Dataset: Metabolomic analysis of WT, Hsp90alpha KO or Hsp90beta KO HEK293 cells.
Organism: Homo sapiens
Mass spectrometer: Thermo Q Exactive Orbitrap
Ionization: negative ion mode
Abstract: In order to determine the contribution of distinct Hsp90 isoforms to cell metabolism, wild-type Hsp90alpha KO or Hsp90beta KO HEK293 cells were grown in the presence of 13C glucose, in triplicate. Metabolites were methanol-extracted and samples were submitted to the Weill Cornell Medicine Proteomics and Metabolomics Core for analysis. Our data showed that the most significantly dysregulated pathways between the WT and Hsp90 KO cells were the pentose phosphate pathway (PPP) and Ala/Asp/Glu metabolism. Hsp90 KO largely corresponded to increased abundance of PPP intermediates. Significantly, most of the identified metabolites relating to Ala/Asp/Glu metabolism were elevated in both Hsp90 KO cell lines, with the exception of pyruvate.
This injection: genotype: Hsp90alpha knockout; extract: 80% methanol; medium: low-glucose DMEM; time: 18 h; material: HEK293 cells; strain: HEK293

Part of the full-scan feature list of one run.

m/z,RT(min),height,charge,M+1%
89.024,11.10,5.0e6,-,-
613.166,11.12,2.0e6,1,26
75.009,11.14,7.6e5,-,-
147.049,11.16,2.8e7,-,-
146.039,11.16,1.8e6,-,-
130.087,11.16,1.4e6,-,-
129.039,11.18,1.5e6,1,10
146.092,11.18,6.1e5,-,-
74.025,11.20,8.0e5,-,-
146.046,11.22,4.2e8,1,8
329.112,11.22,3.7e6,1,14
150.059,11.22,1.5e6,1,18
119.035,11.24,6.2e6,-,-
130.042,11.24,1.7e6,-,-
147.043,11.24,1.7e6,1,15
102.056,11.24,1.6e6,1,11
293.099,11.24,9.1e5,1,19
128.035,11.26,2.3e7,-,-
89.024,11.26,4.4e6,-,-
146.041,11.26,2.7e6,-,-
315.081,11.26,1.3e6,1,20
132.030,11.26,1.2e6,-,-
146.093,11.26,6.2e5,-,-
146.037,11.26,5.7e5,-,-
291.077,11.28,8.0e5,-,-
146.000,11.28,5.7e5,-,-
292.080,11.30,1.5e7,1,2
152.002,11.30,4.7e6,1,4
599.167,11.30,8.1e5,1,18
129.019,11.30,4.6e5,-,-
286.060,11.32,4.5e6,1,8
138.020,11.32,4.2e6,-,-
168.025,11.32,8.1e5,-,-
101.024,11.32,7.6e5,-,-
314.119,11.32,5.2e5,1,9
272.054,11.34,5.1e5,-,-
160.061,11.36,1.0e6,1,6
116.072,11.36,9.1e5,-,-
135.040,11.36,4.4e5,-,-
328.058,11.38,5.5e5,-,-
92.034,11.43,1.6e6,-,-
382.550,11.43,1.2e6,2,28
267.072,11.43,7.7e5,1,11
275.089,11.43,6.3e5,1,13
74.025,11.43,5.9e5,-,-
155.002,11.43,5.3e5,-,-
218.067,11.45,1.4e6,1,10
301.065,11.45,6.3e5,1,18
315.096,11.45,4.6e5,-,-
88.040,11.47,1.3e6,1,6
287.050,11.47,4.7e5,-,-
132.030,11.51,9.1e7,1,8
302.099,11.51,2.2e6,1,11
135.040,11.51,2.0e6,1,6
115.004,11.51,8.3e5,-,-
130.087,11.53,1.4e6,-,-
75.009,11.53,6.7e5,-,-
255.233,11.53,5.7e5,-,-
247.032,11.53,4.7e5,-,-
110.985,11.55,1.2e6,-,-
256.060,11.55,9.4e5,-,-
115.040,11.55,8.1e5,-,-
74.025,11.55,5.7e5,-,-
231.062,11.57,9.6e6,1,10
239.077,11.59,1.2e8,1,9
179.056,11.59,6.8e7,1,7
215.033,11.59,2.0e7,1,7
225.062,11.59,4.8e6,1,8
138.020,11.59,4.1e6,-,-
273.038,11.59,1.8e6,1,11
291.049,11.59,1.7e6,1,9
303.059,11.59,9.4e5,-,-
433.086,11.59,7.7e5,1,20
247.093,11.59,5.5e5,-,-
300.049,11.61,4.0e7,1,9
306.069,11.61,8.0e6,1,3
161.046,11.61,1.5e6,-,-
607.134,11.61,1.2e6,1,19
188.056,11.63,3.2e7,1,8
601.108,11.63,1.4e6,1,18
305.066,11.63,8.5e5,-,-
170.046,11.63,4.8e5,-,-
261.073,11.65,1.0e7,1,10
88.004,11.65,9.0e5,-,-
243.062,11.65,8.7e5,1,11
447.102,11.65,5.0e5,-,-
489.113,11.65,4.5e5,1,25
145.051,11.67,7.7e5,-,-
474.149,11.67,6.5e5,-,-
144.067,11.67,6.3e5,1,6
162.041,11.71,1.1e6,1,5
314.119,11.73,1.2e6,1,9
101.024,11.73,8.6e5,-,-
155.002,11.73,5.5e5,-,-
522.116,11.75,1.1e6,1,19
233.078,11.75,8.0e5,1,9
237.055,11.77,1.3e6,1,9
258.038,11.77,5.8e5,-,-
130.087,11.79,1.3e6,-,-
243.042,11.79,6.9e5,1,11
207.044,11.79,5.5e5,1,8
443.128,11.81,7.8e5,1,17
465.109,11.81,6.0e5,1,22
221.060,11.83,3.9e7,1,8
174.017,11.83,2.9e6,-,-
171.007,11.83,1.6e6,1,6
396.084,11.83,1.1e6,1,11
115.040,11.83,8.0e5,-,-
224.070,11.83,6.7e5,-,-
393.074,11.83,6.6e5,1,14
130.087,11.85,1.2e6,-,-
253.050,11.87,5.5e5,1,8
155.002,11.87,5.3e5,-,-
432.096,11.89,1.7e6,1,13
114.020,11.89,9.8e5,-,-
156.030,11.89,6.2e5,-,-
174.031,11.89,6.2e5,-,-
78.959,11.91,2.8e6,-,-
349.065,11.91,6.3e5,-,-
349.089,11.95,7.2e5,1,16
322.046,11.95,4.5e5,1,8
174.041,11.97,1.8e8,1,7
130.051,11.97,3.7e6,1,6
385.077,11.97,1.8e6,1,13
175.038,11.97,7.3e5,-,-
114.020,11.99,1.4e6,1,5
843.154,11.99,8.7e5,1,26
273.038,11.99,7.6e5,1,11
232.010,11.99,5.3e5,-,-
210.028,12.01,8.2e7,1,5
421.064,12.01,8.3e6,1,9
192.018,12.01,7.3e6,1,4
78.959,12.01,5.3e6,-,-
632.106,12.01,1.9e6,1,14
156.030,12.01,1.0e6,1,8
174.049,12.01,1.0e6,-,-
120.981,12.01,8.9e5,-,-
211.026,12.01,8.8e5,-,-
289.995,12.01,6.2e5,-,-
157.123,12.01,4.9e5,-,-
112.052,12.01,4.4e5,-,-
328.045,12.05,5.0e5,-,-
92.034,12.07,1.5e6,-,-
88.004,12.07,9.2e5,-,-
637.063,12.07,6.0e5,1,17
323.028,12.07,5.9e5,1,13
203.067,12.09,7.3e5,-,-
347.049,12.11,5.4e5,-,-
96.970,12.13,1.8e7,-,-
426.022,12.13,9.1e6,1,12
431.039,12.13,2.3e6,-,-
333.059,12.13,1.0e6,1,8
519.041,12.13,8.0e5,-,-
429.032,12.13,6.3e5,-,-
606.077,12.15,9.4e6,1,20
611.096,12.15,3.1e6,-,-
612.100,12.15,2.3e6,1,24
302.533,12.15,2.0e6,2,23
617.116,12.15,1.0e6,1,14
609.087,12.15,8.9e5,1,63
305.042,12.15,6.9e5,1,27
389.133,12.15,4.4e5,-,-
130.087,12.17,1.2e6,-,-
194.013,12.17,1.1e6,-,-
132.946,12.17,9.1e5,-,-
172.001,12.17,8.0e5,-,-
272.018,12.17,7.4e5,1,7
305.544,12.17,5.1e5,2,36
308.005,12.19,3.7e6,1,4
147.030,12.19,9.1e5,-,-
269.978,12.19,8.2e5,-,-
523.999,12.19,6.6e5,1,15
224.023,12.19,4.8e5,-,-
405.982,12.21,2.6e6,1,5
503.959,12.21,9.0e5,-,-
75.009,12.23,7.3e5,-,-
319.037,12.23,5.7e5,-,-
408.012,12.23,4.7e5,-,-
96.970,12.25,1.9e8,1,0
119.035,12.25,6.9e6,-,-
402.995,12.25,1.4e6,1,9
158.925,12.25,1.1e6,-,-
176.927,12.25,4.7e5,-,-
194.943,12.27,2.8e6,-,-
147.030,12.27,1.5e6,1,9
189.052,12.27,1.1e6,-,-
191.020,12.27,6.7e5,-,-
117.019,12.29,5.2e6,-,-
196.950,12.29,4.1e6,-,-
194.946,12.31,2.5e8,-,-
176.936,12.31,7.6e7,1,0
292.923,12.31,7.0e7,1,1
78.959,12.31,1.1e7,-,-
132.946,12.31,4.4e6,-,-
96.970,12.33,1.9e8,1,0
390.900,12.33,7.6e6,-,-
488.877,12.33,2.0e6,-,-
134.943,12.33,1.5e6,-,-
167.997,12.33,4.5e5,-,-
177.040,12.35,1.7e6,-,-
156.991,12.35,1.2e6,-,-
586.857,12.35,8.3e5,-,-
174.947,12.35,5.4e5,-,-
112.040,12.37,1.4e6,-,-
287.995,12.37,8.6e5,1,6
195.950,12.37,7.5e5,-,-
115.050,12.37,7.3e5,-,-
87.009,12.37,7.3e5,-,-
684.840,12.37,4.4e5,-,-
291.005,12.37,4.3e5,-,-
176.944,12.37,4.3e5,-,-
128.035,12.39,6.7e6,-,-
190.018,12.39,1.2e6,-,-
130.087,12.39,1.2e6,-,-
96.973,12.39,1.1e6,-,-
216.928,12.39,6.5e5,-,-
193.028,12.39,6.0e5,-,-
178.973,12.39,5.6e5,-,-
88.004,12.41,8.9e5,-,-
112.999,12.41,5.8e5,-,-
414.846,12.45,1.0e6,1,8
259.022,12.47,5.7e5,1,11
96.970,12.49,1.3e8,-,-
112.986,12.49,2.0e6,-,-
138.020,12.51,4.1e6,-,-
89.024,12.51,4.0e6,-,-
119.035,12.55,6.7e6,-,-
92.035,12.55,1.3e6,-,-
512.822,12.55,1.3e6,-,-
196.895,12.55,1.3e6,-,-
96.970,12.57,6.9e7,-,-
265.043,12.57,9.7e5,-,-
363.019,12.57,6.0e5,-,-
128.035,12.59,6.0e6,-,-
292.917,12.59,5.3e5,-,-
115.040,12.62,8.3e5,-,-
147.021,12.64,1.1e6,-,-
241.060,12.64,5.5e5,1,10
119.035,12.66,6.8e6,-,-
112.986,12.70,1.9e6,-,-
130.087,12.70,1.1e6,-,-
133.014,12.70,4.8e5,-,-
145.014,12.74,1.9e7,1,8
138.020,12.74,4.1e6,-,-
412.882,12.74,1.5e6,-,-
242.991,12.74,1.1e6,1,9
314.905,12.74,1.1e6,-,-
87.009,12.74,6.8e5,-,-
510.859,12.74,5.0e5,-,-
101.024,12.76,2.7e6,1,12
75.009,12.78,7.2e5,-,-
115.004,12.87,1.3e6,-,-
314.119,12.87,7.8e5,1,10
480.982,12.87,7.1e5,1,20
184.002,12.89,1.3e6,1,7
281.979,12.89,4.6e5,-,-
168.991,12.91,7.2e5,-,-
138.020,12.93,4.1e6,-,-
115.004,12.93,3.0e6,-,-
230.991,12.95,1.1e6,1,9
129.056,12.95,8.0e5,-,-
134.018,12.97,6.6e6,1,10
133.020,12.97,6.2e5,-,-
133.019,12.97,4.4e5,-,-
87.009,12.99,6.9e5,1,5
266.968,12.99,4.7e5,-,-
133.014,13.01,8.3e7,1,8
136.024,13.01,2.5e6,1,6
168.991,13.01,1.7e6,-,-
124.040,13.01,4.8e5,-,-
115.004,13.03,4.0e6,-,-
128.035,13.07,5.3e6,-,-
138.020,13.07,4.0e6,-,-
603.969,13.09,9.7e5,-,-
129.056,13.09,7.9e5,1,12
210.008,13.09,4.5e5,-,-
78.959,13.15,2.9e6,-,-
92.035,13.15,1.2e6,-,-
254.999,13.15,5.1e5,2,20
505.988,13.17,3.1e7,1,13
511.005,13.17,7.8e6,1,17
426.022,13.17,7.7e6,1,12
571.070,13.17,5.4e6,1,17
576.087,13.17,4.3e6,1,11
263.475,13.17,3.3e6,2,22
293.486,13.17,2.0e6,2,25
508.998,13.17,2.0e6,-,-
217.003,13.17,2.0e6,1,7
431.039,13.17,1.9e6,1,18
570.067,13.17,1.8e6,-,-
573.077,13.17,1.7e6,-,-
252.491,13.17,1.6e6,1,9
510.002,13.17,1.1e6,-,-
587.982,13.17,1.0e6,1,26
265.043,13.17,9.6e5,-,-
265.984,13.17,8.0e5,2,27
568.060,13.17,7.4e5,1,51
295.994,13.17,5.6e5,2,29
429.032,13.17,5.2e5,-,-
565.050,13.19,1.5e6,1,22
574.081,13.19,1.2e6,-,-
575.084,13.19,9.1e5,-,-
301.475,13.19,9.0e5,2,19
259.022,13.19,5.0e5,-,-
130.087,13.25,1.0e6,-,-
134.047,13.25,9.3e5,-,-
141.017,13.27,1.8e6,-,-
119.035,13.30,6.7e6,1,5
112.986,13.38,1.9e6,-,-
408.012,13.40,5.5e6,1,9
406.005,13.40,1.4e6,-,-
402.995,13.42,7.3e6,1,12
175.036,13.42,1.5e6,-,-
500.972,13.42,7.8e5,1,12
407.008,13.42,6.6e5,-,-
138.020,13.44,3.9e6,-,-
89.024,13.44,3.4e6,-,-
141.017,13.46,1.9e6,-,-
96.970,13.48,6.6e6,-,-
132.030,13.52,1.0e6,1,8
175.036,13.54,3.2e6,1,9
273.013,13.54,4.3e5,1,11
128.035,13.56,4.8e6,-,-
92.035,13.56,1.1e6,-,-
292.924,13.56,6.6e5,-,-
89.024,13.58,3.5e6,-,-
402.011,13.67,1.4e6,1,10
338.067,13.67,9.3e5,1,11
407.028,13.71,4.8e5,1,11
289.995,13.71,4.3e5,-,-
305.069,13.73,8.7e6,2,23
611.150,13.73,6.6e6,1,25
709.131,13.73,7.6e5,1,29
306.067,13.73,5.9e5,2,23
246.062,13.77,2.1e6,1,13
177.040,13.77,1.6e6,-,-
187.996,13.86,3.7e6,-,-
184.986,13.86,1.8e6,1,6
285.973,13.88,6.0e5,-,-
128.035,13.90,4.8e6,-,-
89.024,13.90,3.4e6,-,-
177.040,13.96,1.7e6,-,-
492.087,13.96,1.2e6,1,13
489.077,13.96,5.6e5,1,19
275.089,14.00,5.3e5,1,14
303.083,14.02,1.0e7,1,12
285.073,14.02,1.6e6,1,14
401.060,14.04,6.4e6,1,12
138.020,14.07,4.1e6,-,-
96.970,14.09,4.3e6,-,-
131.083,14.11,4.3e5,-,-
216.928,14.15,5.2e5,-,-
261.073,14.17,4.0e6,1,12
168.981,14.17,2.1e6,-,-
178.973,14.17,4.8e5,-,-
205.035,14.19,5.5e5,1,11
247.057,14.24,1.7e6,1,10
401.051,14.28,9.7e5,1,12
78.959,14.30,1.3e6,-,-
194.937,14.30,9.4e5,-,-
442.017,14.34,5.6e5,1,14
267.953,14.36,3.5e6,-,-
264.942,14.36,1.7e6,1,7
169.985,14.36,1.4e6,-,-
121.030,14.36,8.0e5,-,-
166.975,14.36,6.3e5,1,6
176.926,14.36,5.3e5,-,-
194.927,14.38,1.5e7,-,-
96.960,14.38,4.8e6,-,-
138.020,14.38,4.1e6,-,-
196.923,14.38,1.3e6,-,-
402.995,14.40,3.2e6,1,14
281.972,14.40,6.8e5,2,24
243.485,14.40,5.7e5,1,7
482.961,14.42,1.1e7,1,13
487.978,14.42,8.2e6,1,10
408.012,14.42,2.4e6,1,9
485.971,14.42,2.0e6,-,-
78.959,14.42,1.9e6,-,-
217.003,14.42,1.2e6,1,6
486.975,14.42,1.1e6,-,-
251.962,14.42,6.6e5,2,24
406.005,14.42,5.6e5,-,-
254.470,14.42,4.7e5,2,19
89.024,14.44,3.4e6,-,-
240.977,14.44,6.1e5,2,15
284.481,14.44,4.6e5,2,28
138.020,14.46,4.2e6,-,-
138.020,14.57,4.1e6,-,-
481.977,14.65,3.1e6,1,12
486.994,14.65,1.1e6,-,-
402.011,14.67,9.0e5,1,9
119.035,14.71,7.0e6,-,-
96.970,14.71,2.9e6,-,-
177.040,14.71,1.8e6,-,-
112.986,14.73,1.9e6,-,-
87.009,14.73,7.8e5,1,7
191.020,14.78,4.9e7,1,11
138.020,14.78,4.2e6,-,-
111.009,14.80,1.3e6,1,16
